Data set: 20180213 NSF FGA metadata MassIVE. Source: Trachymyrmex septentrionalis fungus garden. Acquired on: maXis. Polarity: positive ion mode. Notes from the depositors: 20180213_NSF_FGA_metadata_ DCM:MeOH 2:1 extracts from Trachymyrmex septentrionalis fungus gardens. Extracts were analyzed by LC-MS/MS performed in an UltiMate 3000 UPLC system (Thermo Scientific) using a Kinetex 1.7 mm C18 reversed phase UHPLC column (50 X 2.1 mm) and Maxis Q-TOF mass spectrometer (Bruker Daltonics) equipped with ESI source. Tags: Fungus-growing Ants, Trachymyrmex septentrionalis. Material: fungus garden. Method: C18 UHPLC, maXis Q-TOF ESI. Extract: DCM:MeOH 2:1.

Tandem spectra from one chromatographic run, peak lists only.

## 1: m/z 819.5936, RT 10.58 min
strong (>30%): 817.5840 819.6038
medium (5-30%): 129.9836 149.0612 382.9963 466.3404 512.1557 577.3376 605.0255 629.2631 685.4469 705.4810 707.4891 786.0277

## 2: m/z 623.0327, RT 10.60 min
strong (>30%): 540.0104 558.0128 623.0330
medium (5-30%): 127.0388 204.9802 247.9290 351.9656 393.9713 413.9863 455.9867 476.0040 477.9920 541.0009 620.3447

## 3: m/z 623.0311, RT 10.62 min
strong (>30%): 540.0089 623.0361
medium (5-30%): 99.9932 331.9565 351.9616 393.9720 395.9689 413.9760 415.9844 455.9828 475.9863 477.9820 558.0214 602.0334

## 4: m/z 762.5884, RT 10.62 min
strong (>30%): 152.9572 181.0834 268.9509 290.2114 371.1753 422.0807 448.3384 607.4871 650.4544 651.4763 686.8342 691.0748 698.4523 698.9786

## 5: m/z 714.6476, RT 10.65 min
strong (>30%): 714.6464
medium (5-30%): 154.9854 162.9896 177.0496 186.8850 250.9725 339.3141 461.3358 499.1927 585.5508 647.0231 649.2873 687.1218 697.6350

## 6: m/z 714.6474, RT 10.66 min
strong (>30%): 714.6513
medium (5-30%): 156.9971 172.9749 176.9836 195.0018 203.0257 205.0055 227.9479 367.3699 466.3346 551.5267 559.5037 599.9628 712.5509

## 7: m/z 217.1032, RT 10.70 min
strong (>30%): 217.1019
medium (5-30%): 135.0652 135.0866 144.0871 172.0704

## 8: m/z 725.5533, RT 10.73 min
strong (>30%): 685.4344 686.4412
medium (5-30%): 107.0665 120.9631 164.0061 197.0861 321.1075 336.2198 355.9569 495.2556 553.3580 563.4832 721.5414 722.2150

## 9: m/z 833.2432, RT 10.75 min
strong (>30%): 221.0848 281.0490 355.0696 359.0253 831.5958
medium (5-30%): 147.0662 207.0204 239.0921 277.0899 290.9720 299.0573 356.0671 357.0644 416.0659

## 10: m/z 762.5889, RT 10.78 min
strong (>30%): 762.5903
medium (5-30%): 198.9739 215.1076 306.1342 336.1293 362.1873 418.2652 426.2075 436.2755 538.3727 604.4376 606.4624 650.4674 651.4585

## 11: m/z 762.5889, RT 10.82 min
strong (>30%): 650.4515 762.5845
medium (5-30%): 209.0765 306.1419 334.1303 362.2027 372.2524 448.3428 489.3363 538.3410 539.3469 607.4720 651.4683 652.4506

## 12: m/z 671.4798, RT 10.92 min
strong (>30%): 603.5000 604.5042
medium (5-30%): 113.9069 120.9851 121.9555 133.9753 171.9988 296.9893 314.2041 369.1475 395.2881 449.0668 605.0982 669.4366

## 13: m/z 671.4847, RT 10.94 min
strong (>30%): 603.4964
medium (5-30%): 164.9157 199.0934 227.1238 411.0549 423.1677 504.3305 603.6191 604.4941 605.4915 669.3298 669.4399 669.5977 669.9214

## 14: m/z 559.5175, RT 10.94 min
strong (>30%): 559.5160
medium (5-30%): 129.9908 133.0820 173.1347 225.2008 285.0408 305.2439 315.2008 355.1538 368.9947 423.0303 461.2687 493.0700 495.0732

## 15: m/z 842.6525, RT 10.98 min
strong (>30%): 842.6467
medium (5-30%): 214.9645 225.0783 267.1682 378.1882 470.9947 479.0202 487.0706 514.0369 730.5178 772.1934 772.5341 785.5942 840.6257

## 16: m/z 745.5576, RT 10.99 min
strong (>30%): 745.5596
medium (5-30%): 195.0019 521.3044 633.4301 634.4318 635.4377 743.5208 743.5889
weak (<5%): 115.9336 290.0434 435.0068 477.3032 503.3155 523.3053

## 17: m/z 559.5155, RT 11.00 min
strong (>30%): 559.5148
medium (5-30%): 133.0871 186.9951 212.9892 217.9869 289.1366 320.1916 354.9839 407.0012 423.1234 446.2439 490.3112 534.1514 549.9825

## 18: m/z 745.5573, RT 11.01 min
strong (>30%): 745.5584
medium (5-30%): 521.3146 633.4342 634.4510 635.4355
weak (<5%): 194.9977 299.2622 378.9954 435.1039 476.0089 510.8952 522.3130 631.3340 633.5080

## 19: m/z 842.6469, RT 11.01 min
strong (>30%): 842.6484
medium (5-30%): 107.0868 129.9862 219.1234 301.2220 480.2968 533.9580 571.0305 730.5235 739.0490 810.7703 825.5660 840.5632 840.6324

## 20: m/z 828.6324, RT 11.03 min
strong (>30%): 391.2789 828.6327
medium (5-30%): 194.1302 268.1726 301.0096 349.2379 350.2357 354.9976 391.9496 392.2924 393.2887 575.4290 690.8694 761.4962

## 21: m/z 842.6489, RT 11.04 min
strong (>30%): 842.6456
medium (5-30%): 201.0765 337.1532 423.8404 638.9495 730.5259 732.5076 840.6351
weak (<5%): 293.0779 507.2706 556.3827 567.1937 728.5307 731.5281

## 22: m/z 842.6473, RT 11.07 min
strong (>30%): 842.6475
medium (5-30%): 506.2729 730.5242 840.6478
weak (<5%): 297.1034 351.3612 533.0021 636.0279 728.5191 781.0493 822.5966 839.7137 840.4769 840.8645

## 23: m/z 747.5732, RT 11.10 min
strong (>30%): 747.5739
medium (5-30%): 195.0018 523.3212 633.4363 635.4436 636.4487 745.5511
weak (<5%): 301.2080 305.1786 409.1749 524.3399 637.4513 638.4810 745.4720

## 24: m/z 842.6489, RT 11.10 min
strong (>30%): 842.6448
medium (5-30%): 163.1436 182.9695 226.9518 261.0328 288.1501 342.2245 449.9154 488.0159 730.5326 731.5242 823.2333 840.6086 840.6495

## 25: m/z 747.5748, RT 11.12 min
strong (>30%): 747.5711
medium (5-30%): 195.0008 523.3218 633.4356 635.4471 636.4489 745.5602
weak (<5%): 95.0836 409.1809 411.1865 473.0180 505.3107 505.3472 521.3010

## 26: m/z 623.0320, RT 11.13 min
strong (>30%): 477.9932 540.0042 623.0276
medium (5-30%): 105.9845 186.9750 269.9332 290.9261 393.9671 395.9661 413.9767 455.9875 475.9928 478.9793 558.0213

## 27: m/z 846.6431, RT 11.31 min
strong (>30%): 846.6356
medium (5-30%): 158.9619 226.9649 265.9610 492.3600 537.0374 604.4674 734.5233 744.9656 801.0931 815.0410 843.5341 843.6476 845.1000

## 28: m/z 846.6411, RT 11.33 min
strong (>30%): 846.6470
medium (5-30%): 226.9511 286.8645 305.1025 350.9593 362.9951 387.0932 390.1205 644.5307 644.9293 751.9327 766.2662 843.5334 844.0488

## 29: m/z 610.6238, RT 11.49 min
strong (>30%): 282.2746 310.3091
medium (5-30%): 173.0929 281.2979 283.2806 299.3032 300.3123 309.3267 311.3100 327.3398 363.0632 547.5770 565.5552 609.0873

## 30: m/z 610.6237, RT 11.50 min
strong (>30%): 281.2974 282.2818 299.3096 309.3213 310.3142
medium (5-30%): 283.2833 299.2749 311.3233 439.9966 475.1515 550.5620 565.5934 607.5855 609.0775
